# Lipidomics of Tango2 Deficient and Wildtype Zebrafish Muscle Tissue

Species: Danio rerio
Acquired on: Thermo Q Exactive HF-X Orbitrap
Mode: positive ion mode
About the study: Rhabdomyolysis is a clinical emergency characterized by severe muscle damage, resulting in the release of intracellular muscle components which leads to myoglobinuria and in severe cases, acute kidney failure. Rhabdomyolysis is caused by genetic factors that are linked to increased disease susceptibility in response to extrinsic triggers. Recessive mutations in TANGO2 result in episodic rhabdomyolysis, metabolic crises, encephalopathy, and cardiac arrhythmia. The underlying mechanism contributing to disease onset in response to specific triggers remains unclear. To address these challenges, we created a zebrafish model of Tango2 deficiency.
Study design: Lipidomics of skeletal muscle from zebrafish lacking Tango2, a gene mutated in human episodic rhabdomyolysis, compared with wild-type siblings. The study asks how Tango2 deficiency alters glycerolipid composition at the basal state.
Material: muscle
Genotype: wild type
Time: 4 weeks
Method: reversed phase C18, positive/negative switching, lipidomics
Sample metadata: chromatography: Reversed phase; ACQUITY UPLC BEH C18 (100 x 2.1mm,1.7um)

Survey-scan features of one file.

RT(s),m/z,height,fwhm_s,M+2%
771,1870.5070,2.3e6,32,-
771,781.6338,2.3e6,13,-
772,944.7341,5.3e7,8,-
772,832.6794,4.8e7,8,-
772,877.6887,3.2e7,5,19
772,930.7520,2.5e7,7,22
772,819.6509,2.3e7,15,-
772,572.4759,2.2e7,9,-
772,929.7355,2.0e7,8,-
772,974.7572,1.6e7,8,25
772,842.6336,1.3e7,17,-
772,843.7347,1.0e7,5,-
772,972.8000,8.1e6,7,-
772,368.4254,7.7e6,122,-
772,542.4288,7.1e6,19,-
772,972.7410,6.6e6,8,-
772,1000.7720,6.4e6,8,67
772,861.7438,6.0e6,12,-
772,958.7862,5.3e6,7,-
772,646.6357,4.0e6,13,-
772,333.2424,2.7e6,8,-
772,1576.4290,2.5e6,98,-
772,924.7739,2.3e6,8,-
773,675.5928,2.6e7,8,-
773,853.7221,1.3e7,9,-
773,694.6715,1.0e7,12,-
773,922.7004,8.6e6,5,-
773,662.6447,8.4e6,13,-
773,1441.9192,7.8e6,22,-
773,362.3267,6.9e6,138,-
773,278.2843,4.4e6,9,-
773,407.3157,4.2e6,5,-
775,650.6449,3.0e7,11,-
775,943.6809,1.8e7,7,-
775,855.7329,1.8e7,12,14
775,712.6814,1.8e7,12,-
775,874.7386,7.9e6,9,-
775,643.4719,7.5e6,8,-
775,959.6531,7.3e6,8,-
775,866.7025,6.6e6,17,-
775,1647.4513,2.9e6,110,-
776,867.6479,5.5e7,8,-
776,988.7390,4.3e7,7,26
776,565.4256,3.9e7,15,-
776,883.6224,2.6e7,8,27
776,946.7339,1.8e7,11,-
776,642.6173,1.5e7,5,-
776,813.5715,4.3e6,5,-
776,933.7374,3.3e6,8,-
776,1459.9514,2.8e6,22,-
776,900.7604,2.6e6,5,-
777,581.4568,3.5e7,8,-
777,668.6555,2.9e7,9,11
777,881.6636,1.9e7,14,19
777,591.4413,1.5e7,15,-
777,918.7175,1.3e7,5,-
777,897.6399,7.0e6,11,-
777,537.3943,3.6e6,5,-
777,932.7315,3.3e6,11,-
777,213.1639,3.1e6,8,-
779,621.4874,4.0e7,8,-
779,644.6346,2.5e7,13,-
779,624.6295,2.5e7,7,-
779,901.6930,2.2e7,4,-
779,606.6187,1.6e7,7,-
779,517.4256,1.6e7,12,-
779,698.6656,6.4e6,7,-
779,676.6607,5.5e6,13,-
779,663.6463,4.9e6,15,-
779,836.5471,3.6e6,30,-
779,1004.9586,2.9e6,32,-
780,430.1311,2.6e7,179,-
780,807.6501,1.2e7,12,-
780,808.7029,1.1e7,11,-
780,926.7245,1.0e7,19,34
780,845.6071,6.3e6,7,-
780,635.5978,5.7e6,5,-
780,647.6457,3.9e6,46,-
780,835.7233,3.6e6,9,-
780,748.6462,3.6e6,8,-
781,559.4727,3.9e7,7,-
781,786.6628,2.7e7,14,-
781,970.7499,2.2e7,8,-
781,829.6336,1.7e7,7,-
781,529.4255,1.1e7,8,-
781,956.7696,1.1e7,7,-
781,652.6603,1.1e7,7,-
781,955.7505,8.1e6,8,-
781,584.4757,5.9e6,10,-
781,963.9073,4.6e6,137,-
781,962.7813,4.6e6,23,-
781,881.7550,4.1e6,28,-
781,949.7884,4.0e6,12,51
781,985.8102,3.7e6,5,-
781,835.6069,3.3e6,47,-
781,923.7738,3.2e6,11,-
781,834.7194,3.1e6,7,-
783,855.6486,1.9e7,12,21
783,833.6671,1.8e7,12,-
783,795.6507,1.8e7,11,-
783,636.6296,1.5e7,5,-
783,600.6085,1.2e7,5,-
783,642.6386,1.0e7,5,-
783,969.6959,9.6e6,7,-
783,634.6498,8.6e6,8,-
783,871.6227,7.6e6,8,-
783,985.6686,6.0e6,5,-
783,895.7348,6.0e6,15,-
783,827.6782,5.8e6,5,-
783,658.6115,5.8e6,5,-
783,906.7186,4.4e6,11,-
783,869.7251,3.8e6,25,-
783,816.6505,2.8e6,11,-
784,817.6305,1.7e7,10,-
784,563.4096,1.1e7,7,-
784,555.4411,9.5e6,16,-
784,1076.8048,8.8e6,5,-
784,1443.9310,8.2e6,31,-
784,668.6175,8.1e6,18,-
784,894.7200,7.8e6,5,-
784,669.4876,6.8e6,7,-
784,833.6071,6.1e6,8,-
784,395.3523,5.2e6,7,-
784,1426.3929,5.1e6,187,62
784,659.5974,3.5e6,7,-
784,907.6781,3.5e6,26,-
786,924.7431,5.1e7,8,22
786,853.6979,1.1e7,8,-
786,633.5826,1.1e7,8,-
786,922.7317,1.0e7,8,-
786,607.5659,9.6e6,8,-
786,664.6600,7.9e6,9,-
786,617.4570,7.0e6,11,-
786,731.7643,5.5e6,5,-
786,702.6230,5.5e6,98,-
786,1276.3554,3.5e6,121,-
786,1498.4122,2.6e6,99,-
787,1102.8222,2.7e7,5,31
787,682.6726,1.3e7,7,-
787,685.6224,7.8e6,86,-
787,684.6139,6.5e6,20,-
787,1499.4126,4.3e6,153,-
787,1722.4701,3.7e6,117,-
787,1797.4871,3.5e6,125,-
787,1460.9598,3.3e6,32,-
787,467.4100,3.1e6,5,-
787,618.5167,2.4e6,17,-
788,888.7629,2.7e7,8,-
788,894.6899,1.5e7,7,-
788,615.4992,1.1e7,35,-
788,726.6966,7.2e6,5,-
788,702.6772,3.7e6,5,-
788,708.6864,3.5e6,8,-
790,879.7047,3.7e7,7,20
790,946.7497,3.7e7,11,24
790,855.6855,3.2e7,8,-
790,932.7663,2.4e7,9,-
790,931.7494,1.9e7,12,-
790,920.3097,1.7e7,7,75
790,613.4836,1.4e7,11,-
790,1054.2982,1.3e7,179,-
790,218.8458,1.0e7,9,-
790,950.7538,1.0e7,12,-
790,974.8143,9.6e6,9,-
790,791.6184,7.9e6,8,-
790,521.4356,7.8e6,8,-
790,972.8002,6.4e6,8,-
790,1768.3668,6.4e6,7,-
790,803.6179,6.2e6,11,-
790,777.6022,6.2e6,11,-
790,611.4679,6.1e6,11,-
790,804.6214,5.9e6,7,-
790,763.5873,5.9e6,11,-
790,1752.4006,5.2e6,7,-
790,336.2613,3.9e6,8,-
790,1763.4163,3.7e6,7,-
790,627.5343,2.9e6,60,-
791,869.7484,3.7e7,8,17
791,1056.2982,1.1e7,171,44
791,905.7337,1.1e7,11,-
791,317.2477,6.7e6,9,-
791,906.7568,5.7e6,9,-
791,1354.3732,3.2e6,117,-
791,1742.3573,2.7e6,7,-
791,587.4677,2.5e6,30,-
792,645.4875,3.9e7,8,-
792,923.7086,3.3e7,12,-
792,945.6965,2.3e7,11,-
792,539.4102,1.8e7,8,-
792,809.6669,1.8e7,13,-
792,831.6486,1.0e7,12,-
792,961.6725,9.5e6,9,-
792,218.8416,8.9e6,7,-
792,1278.3549,4.5e6,126,-
792,620.6339,3.8e6,9,-
792,1461.9636,3.1e6,16,-
792,783.6488,2.9e6,19,-
792,592.5027,2.5e6,16,-
794,658.6498,5.3e7,7,-
794,800.6769,4.3e7,13,-
